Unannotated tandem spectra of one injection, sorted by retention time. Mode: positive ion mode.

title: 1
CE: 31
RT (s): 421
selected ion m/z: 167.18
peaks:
150.08 : 25
149.10 : 100
148.23 : 12
140.12 : 5
139.08 : 39
138.12 : 15
135.99 : 3
134.91 : 9
131.11 : 5
130.04 : 2
126.17 : 3
125.10 : 17
124.12 : 5
123.15 : 23
122.17 : 6
121.12 : 80
120.08 : 48
112.24 : 2
111.10 : 6
110.15 : 2
109.21 : 7
107.17 : 14
105.16 : 8
97.13 : 5
96.30 : 2
95.21 : 5
93.13 : 3
81.20 : 6
$$$$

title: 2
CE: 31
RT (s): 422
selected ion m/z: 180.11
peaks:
179.72 : 3
165.11 : 3
163.08 : 100
162.05 : 82
161.14 : 26
153.09 : 2
152.11 : 20
151.01 : 64
150.05 : 4
149.00 : 3
148.03 : 6
146.99 : 8
145.95 : 2
144.24 : 4
138.23 : 3
137.05 : 2
136.12 : 2
135.08 : 23
134.13 : 97
133.13 : 77
132.29 : 10
124.99 : 2
123.00 : 5
121.04 : 2
120.28 : 2
119.15 : 3
109.13 : 2
105.18 : 4
$$$$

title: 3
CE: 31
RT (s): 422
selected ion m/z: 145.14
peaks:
128.05 : 3
127.13 : 100
126.21 : 9
118.12 : 2
117.06 : 3
116.18 : 1
115.11 : 2
109.17 : 1
106.06 : 1
103.15 : 5
101.97 : 16
100.99 : 2
100.10 : 2
99.10 : 26
98.22 : 5
97.07 : 2
86.16 : 2
85.09 : 29
84.17 : 1
71.13 : 1
57.18 : 1
$$$$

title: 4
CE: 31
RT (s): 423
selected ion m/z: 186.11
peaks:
170.02 : 100
169.12 : 52
168.27 : 32
167.06 : 53
158.08 : 5
157.08 : 12
153.04 : 3
151.04 : 5
150.14 : 2
149.14 : 5
146.01 : 2
142.90 : 16
141.19 : 3
140.28 : 6
139.08 : 11
138.27 : 4
126.08 : 2
125.03 : 3
123.13 : 12
120.11 : 12
115.02 : 2
111.11 : 4
110.15 : 32
104.10 : 11
97.13 : 3
95.00 : 8
77.05 : 6
75.15 : 2
$$$$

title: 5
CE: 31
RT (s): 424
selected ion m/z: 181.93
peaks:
165.12 : 3
163.95 : 60
163.33 : 20
162.02 : 4
160.95 : 3
154.20 : 5
153.18 : 3
150.01 : 1
148.95 : 3
140.15 : 2
139.11 : 1
137.24 : 1
136.22 : 6
135.15 : 41
134.15 : 100
133.17 : 48
123.11 : 2
122.24 : 1
121.21 : 1
105.13 : 1
$$$$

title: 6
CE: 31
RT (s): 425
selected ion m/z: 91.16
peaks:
75.24 : 1
73.03 : 100
63.15 : 2
$$$$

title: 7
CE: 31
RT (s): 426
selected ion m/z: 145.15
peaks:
128.16 : 2
127.03 : 100
126.19 : 5
118.08 : 2
117.12 : 3
116.15 : 1
115.18 : 2
109.08 : 2
103.18 : 5
101.96 : 16
101.11 : 2
100.08 : 1
99.14 : 27
98.09 : 4
97.06 : 1
86.09 : 3
85.13 : 35
84.07 : 1
57.17 : 2
$$$$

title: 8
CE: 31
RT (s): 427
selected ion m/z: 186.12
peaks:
170.05 : 100
169.08 : 62
168.24 : 23
167.12 : 50
158.19 : 5
157.08 : 13
153.17 : 4
150.95 : 10
149.09 : 4
145.80 : 4
143.09 : 18
142.34 : 4
140.99 : 4
140.05 : 5
139.11 : 14
138.16 : 3
126.10 : 2
125.11 : 4
123.18 : 14
120.06 : 14
115.08 : 2
111.18 : 4
110.05 : 33
104.11 : 12
100.09 : 2
97.17 : 3
95.03 : 10
77.11 : 5
$$$$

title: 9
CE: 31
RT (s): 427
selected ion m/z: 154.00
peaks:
137.12 : 2
135.99 : 100
135.08 : 31
126.12 : 3
125.10 : 7
121.10 : 5
112.18 : 1
111.17 : 3
110.14 : 1
109.11 : 9
108.12 : 2
107.11 : 9
97.16 : 2
95.21 : 7
93.05 : 4
81.11 : 1
$$$$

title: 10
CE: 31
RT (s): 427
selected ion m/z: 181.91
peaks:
165.03 : 4
163.83 : 92
162.06 : 3
154.17 : 3
153.16 : 3
150.15 : 1
149.09 : 2
140.11 : 2
139.10 : 1
136.19 : 7
135.09 : 44
134.12 : 100
133.09 : 45
123.18 : 3
109.02 : 1
105.19 : 1
$$$$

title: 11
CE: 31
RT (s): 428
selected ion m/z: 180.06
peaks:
179.94 : 3
165.05 : 2
163.06 : 100
161.98 : 69
161.19 : 24
159.97 : 1
153.09 : 2
152.07 : 13
150.92 : 58
148.12 : 2
147.04 : 5
146.09 : 2
145.17 : 2
144.24 : 1
138.04 : 2
137.08 : 3
136.07 : 1
135.21 : 18
134.12 : 65
133.06 : 64
132.19 : 8
124.22 : 1
123.22 : 3
121.15 : 2
120.14 : 2
119.20 : 3
112.12 : 2
105.14 : 5
$$$$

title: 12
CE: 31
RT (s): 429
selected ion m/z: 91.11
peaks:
91.23 : 1
73.07 : 100
72.26 : 2
$$$$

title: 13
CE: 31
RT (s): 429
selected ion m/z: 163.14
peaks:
149.09 : 2
147.12 : 8
145.94 : 98
145.23 : 38
144.04 : 7
135.97 : 10
135.07 : 12
133.97 : 9
131.96 : 12
131.03 : 2
127.20 : 4
121.11 : 5
120.02 : 1
119.05 : 13
117.96 : 3
117.04 : 18
116.18 : 3
107.05 : 100
105.09 : 4
103.16 : 2
101.16 : 6
100.29 : 1
91.02 : 2
89.15 : 27
83.17 : 1
$$$$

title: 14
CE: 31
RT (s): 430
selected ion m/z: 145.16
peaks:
128.14 : 3
127.06 : 100
126.26 : 7
118.17 : 2
117.08 : 3
116.18 : 2
115.21 : 2
109.06 : 2
105.89 : 1
103.09 : 6
101.99 : 17
101.04 : 1
100.17 : 2
99.08 : 27
98.09 : 4
97.22 : 2
92.06 : 1
86.11 : 3
85.09 : 36
84.03 : 1
71.09 : 2
57.21 : 2
$$$$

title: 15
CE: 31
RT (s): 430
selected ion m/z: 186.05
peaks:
170.03 : 100
169.12 : 53
168.27 : 29
167.06 : 64
158.13 : 5
157.10 : 12
153.07 : 5
151.05 : 9
150.23 : 3
149.08 : 5
146.04 : 4
144.09 : 3
142.94 : 22
141.13 : 3
140.21 : 6
139.14 : 16
138.08 : 4
126.05 : 3
125.04 : 3
123.20 : 12
120.09 : 14
115.17 : 2
111.20 : 5
110.15 : 32
104.14 : 10
97.20 : 3
95.07 : 11
77.13 : 6
$$$$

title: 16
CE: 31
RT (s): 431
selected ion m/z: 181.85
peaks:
165.04 : 2
163.97 : 61
163.28 : 20
162.04 : 5
161.03 : 2
154.10 : 4
153.19 : 3
149.11 : 2
140.07 : 2
139.01 : 2
136.11 : 5
135.11 : 43
134.11 : 100
133.12 : 45
123.23 : 2
121.25 : 2
$$$$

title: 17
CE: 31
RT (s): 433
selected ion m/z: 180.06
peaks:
180.39 : 1
179.67 : 1
165.22 : 3
163.14 : 100
162.01 : 69
161.01 : 20
153.08 : 2
152.17 : 16
150.98 : 56
149.07 : 2
148.06 : 3
147.01 : 7
144.79 : 4
139.18 : 2
138.29 : 2
137.08 : 4
136.16 : 3
135.13 : 21
134.13 : 74
133.15 : 68
132.27 : 8
123.14 : 5
121.19 : 4
120.23 : 3
119.23 : 1
109.20 : 1
107.23 : 1
105.09 : 6
$$$$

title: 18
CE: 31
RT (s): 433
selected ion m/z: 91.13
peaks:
91.05 : 2
75.20 : 1
73.14 : 100
72.15 : 3
63.15 : 1
$$$$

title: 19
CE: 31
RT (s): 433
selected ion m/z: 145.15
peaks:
128.11 : 3
127.00 : 100
118.05 : 2
117.11 : 3
116.17 : 1
115.11 : 2
109.25 : 1
103.19 : 5
101.97 : 15
101.11 : 2
100.08 : 2
99.10 : 26
98.09 : 4
97.12 : 2
86.12 : 3
85.11 : 35
84.09 : 1
71.12 : 1
57.17 : 2
$$$$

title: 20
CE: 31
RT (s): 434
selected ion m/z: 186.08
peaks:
170.00 : 100
169.13 : 51
168.29 : 27
167.08 : 57
158.15 : 4
157.20 : 13
153.10 : 5
151.13 : 5
149.15 : 3
145.97 : 3
143.98 : 2
143.04 : 15
142.44 : 3
141.10 : 2
140.14 : 3
139.11 : 17
138.30 : 4
126.10 : 2
125.08 : 3
123.12 : 10
120.08 : 14
115.08 : 2
111.16 : 5
110.11 : 31
104.14 : 11
100.13 : 2
95.12 : 10
77.14 : 7
$$$$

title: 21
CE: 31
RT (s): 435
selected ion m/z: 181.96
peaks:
164.96 : 3
163.98 : 73
163.32 : 19
162.13 : 4
160.88 : 1
154.13 : 4
153.16 : 3
140.13 : 1
139.28 : 1
136.09 : 6
135.12 : 42
134.17 : 100
133.15 : 49
123.22 : 2
121.24 : 1
105.18 : 1
$$$$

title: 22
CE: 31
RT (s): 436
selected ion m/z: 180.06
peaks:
180.07 : 2
164.98 : 4
163.12 : 100
162.00 : 70
161.05 : 18
153.05 : 2
152.07 : 17
150.97 : 44
147.97 : 2
146.80 : 3
145.13 : 3
144.27 : 1
139.13 : 1
138.09 : 3
137.12 : 3
136.10 : 1
135.09 : 17
134.11 : 60
133.07 : 63
131.94 : 4
125.03 : 1
123.00 : 3
121.06 : 2
120.18 : 1
119.25 : 2
105.14 : 5
$$$$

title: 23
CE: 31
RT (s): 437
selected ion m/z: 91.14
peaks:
75.22 : 3
73.12 : 100
59.04 : 1
$$$$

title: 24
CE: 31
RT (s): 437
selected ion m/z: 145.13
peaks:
128.06 : 3
127.03 : 100
126.01 : 6
118.12 : 2
117.12 : 3
116.22 : 2
115.13 : 3
109.20 : 3
103.19 : 5
102.04 : 17
100.98 : 1
100.06 : 2
99.09 : 25
98.21 : 6
97.27 : 1
86.19 : 3
85.10 : 39
84.07 : 1
71.12 : 1
69.25 : 1
57.11 : 2
$$$$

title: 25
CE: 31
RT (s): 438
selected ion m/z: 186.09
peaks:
170.00 : 100
169.06 : 40
168.24 : 23
167.07 : 43
158.18 : 3
157.10 : 12
153.02 : 3
151.10 : 7
150.41 : 2
149.26 : 3
146.00 : 3
143.04 : 13
142.40 : 5
141.05 : 3
140.18 : 3
139.10 : 10
138.26 : 4
126.22 : 1
125.07 : 3
123.14 : 9
120.00 : 12
111.17 : 4
110.09 : 27
104.07 : 11
100.12 : 2
97.12 : 2
95.14 : 9
77.18 : 6
$$$$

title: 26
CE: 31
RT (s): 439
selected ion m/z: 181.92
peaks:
165.05 : 3
163.93 : 78
163.25 : 19
162.08 : 3
160.94 : 2
154.01 : 3
153.11 : 2
140.16 : 1
139.14 : 2
136.16 : 6
135.09 : 40
134.15 : 100
133.08 : 47
123.18 : 1
121.14 : 1
$$$$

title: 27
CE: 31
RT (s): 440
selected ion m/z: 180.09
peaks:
180.05 : 1
165.20 : 2
164.29 : 2
163.04 : 100
162.00 : 63
161.20 : 18
153.12 : 3
152.03 : 14
150.98 : 41
149.04 : 2
148.10 : 2
147.06 : 3
145.17 : 3
144.39 : 3
138.10 : 2
137.12 : 4
136.11 : 2
135.07 : 22
134.15 : 82
133.12 : 67
132.08 : 5
123.12 : 4
121.21 : 3
120.16 : 2
119.04 : 2
109.13 : 1
107.24 : 2
105.06 : 3
$$$$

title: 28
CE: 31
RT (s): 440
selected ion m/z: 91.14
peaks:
75.13 : 2
74.37 : 1
73.15 : 100
72.05 : 1
$$$$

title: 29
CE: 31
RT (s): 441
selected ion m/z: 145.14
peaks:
128.14 : 2
127.09 : 100
126.02 : 6
118.10 : 1
117.08 : 3
116.08 : 2
115.18 : 2
109.25 : 2
103.19 : 6
101.95 : 15
101.05 : 2
100.15 : 1
99.10 : 27
98.08 : 5
86.10 : 3
85.10 : 38
84.24 : 2
71.12 : 1
57.15 : 2
$$$$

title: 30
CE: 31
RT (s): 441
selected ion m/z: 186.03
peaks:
170.11 : 100
169.12 : 44
168.17 : 22
167.06 : 63
158.11 : 4
157.07 : 14
153.10 : 4
151.06 : 6
149.08 : 4
146.03 : 2
144.04 : 2
143.08 : 15
142.46 : 3
141.02 : 3
140.10 : 5
139.09 : 17
138.08 : 4
125.03 : 3
123.20 : 8
120.06 : 15
111.24 : 5
110.09 : 34
109.48 : 2
104.15 : 10
97.20 : 2
95.09 : 9
77.10 : 7
75.14 : 2
$$$$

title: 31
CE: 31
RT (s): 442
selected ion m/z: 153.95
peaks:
137.07 : 3
135.97 : 100
135.31 : 60
126.07 : 3
125.08 : 11
121.09 : 6
112.17 : 1
111.18 : 3
110.18 : 2
109.13 : 11
108.09 : 4
107.08 : 9
97.19 : 2
95.13 : 8
93.16 : 6
83.20 : 1
81.10 : 2
71.11 : 2
$$$$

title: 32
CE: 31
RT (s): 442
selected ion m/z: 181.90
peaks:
165.04 : 3
163.94 : 53
163.20 : 17
162.03 : 2
161.08 : 2
154.06 : 3
153.05 : 3
149.02 : 2
140.20 : 2
139.16 : 1
137.08 : 1
136.11 : 6
135.14 : 43
134.12 : 100
133.10 : 47
123.12 : 2
121.20 : 1
$$$$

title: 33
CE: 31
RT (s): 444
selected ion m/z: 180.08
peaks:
179.70 : 2
165.06 : 3
163.07 : 100
162.02 : 60
161.04 : 20
153.13 : 2
152.07 : 13
151.02 : 47
150.02 : 2
149.12 : 2
148.03 : 3
146.91 : 5
146.02 : 1
145.05 : 4
144.16 : 2
139.20 : 1
138.17 : 2
137.11 : 3
136.19 : 2
135.08 : 18
134.10 : 72
133.09 : 71
132.16 : 8
123.03 : 4
121.04 : 2
120.14 : 2
119.24 : 2
105.07 : 4
$$$$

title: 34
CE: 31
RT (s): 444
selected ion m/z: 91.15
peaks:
73.12 : 100
$$$$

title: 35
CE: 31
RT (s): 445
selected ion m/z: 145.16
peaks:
128.06 : 3
127.08 : 100
126.23 : 7
118.11 : 2
117.18 : 3
116.25 : 1
115.22 : 2
113.23 : 1
109.14 : 2
103.17 : 5
102.04 : 12
101.06 : 1
100.16 : 2
99.10 : 25
98.11 : 4
86.21 : 4
85.09 : 51
83.13 : 1
71.12 : 1
57.11 : 2
$$$$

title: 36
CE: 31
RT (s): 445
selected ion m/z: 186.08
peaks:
170.00 : 100
169.01 : 48
168.21 : 27
167.07 : 48
158.21 : 4
157.13 : 11
153.17 : 3
150.98 : 10
149.08 : 5
145.92 : 3
142.89 : 20
141.02 : 2
140.04 : 5
139.11 : 13
138.13 : 4
129.08 : 2
126.15 : 3
125.09 : 3
123.19 : 11
120.04 : 12
111.17 : 4
110.05 : 34
107.14 : 2
104.11 : 9
100.11 : 2
97.14 : 2
95.04 : 9
77.13 : 5
$$$$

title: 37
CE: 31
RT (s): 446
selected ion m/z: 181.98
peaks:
165.10 : 3
163.98 : 42
163.24 : 17
162.01 : 3
161.01 : 2
154.16 : 4
153.07 : 2
150.07 : 1
149.10 : 3
140.13 : 1
139.12 : 2
136.18 : 6
135.12 : 45
134.12 : 100
133.08 : 47
123.17 : 2
121.11 : 1
105.13 : 5
$$$$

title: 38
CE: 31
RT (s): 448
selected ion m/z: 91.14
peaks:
75.13 : 1
74.16 : 3
73.09 : 100
63.15 : 1
60.28 : 1
59.16 : 1
$$$$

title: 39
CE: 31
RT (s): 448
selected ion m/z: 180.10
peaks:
179.96 : 2
165.16 : 1
163.07 : 100
162.03 : 45
161.20 : 15
153.08 : 3
152.07 : 16
150.98 : 33
150.08 : 2
149.08 : 2
147.95 : 4
147.02 : 5
145.10 : 4
144.07 : 2
138.11 : 3
137.16 : 3
136.12 : 1
135.22 : 20
134.12 : 67
133.11 : 64
132.32 : 11
123.19 : 3
121.16 : 2
119.26 : 2
109.24 : 1
105.15 : 6
$$$$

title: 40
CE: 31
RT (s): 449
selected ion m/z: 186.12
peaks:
170.04 : 100
169.09 : 60
168.31 : 36
167.08 : 59
158.20 : 6
157.16 : 17
154.13 : 2
153.04 : 6
150.86 : 11
149.10 : 5
145.95 : 2
144.13 : 3
142.92 : 21
141.08 : 2
140.11 : 5
139.12 : 15
138.15 : 4
126.16 : 2
125.12 : 4
123.11 : 12
120.03 : 12
111.21 : 5
110.10 : 34
104.10 : 10
100.15 : 2
97.05 : 3
95.11 : 9
77.08 : 7
$$$$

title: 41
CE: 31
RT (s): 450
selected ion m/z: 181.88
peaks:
165.02 : 3
163.97 : 27
163.24 : 16
162.20 : 3
160.97 : 2
154.13 : 3
153.19 : 3
148.98 : 8
140.10 : 2
139.12 : 2
136.09 : 6
135.11 : 45
134.14 : 100
133.11 : 49
123.21 : 2
121.08 : 2
105.14 : 2
$$$$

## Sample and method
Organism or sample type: Rattus norvegicus
Acquired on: Thermo Q Exactive Orbitrap
Material: brain tissue
Method: positive mode, reversed phase C18-PFP
Run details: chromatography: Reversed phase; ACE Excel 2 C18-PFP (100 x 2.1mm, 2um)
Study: Cocaine administration and withdrawal
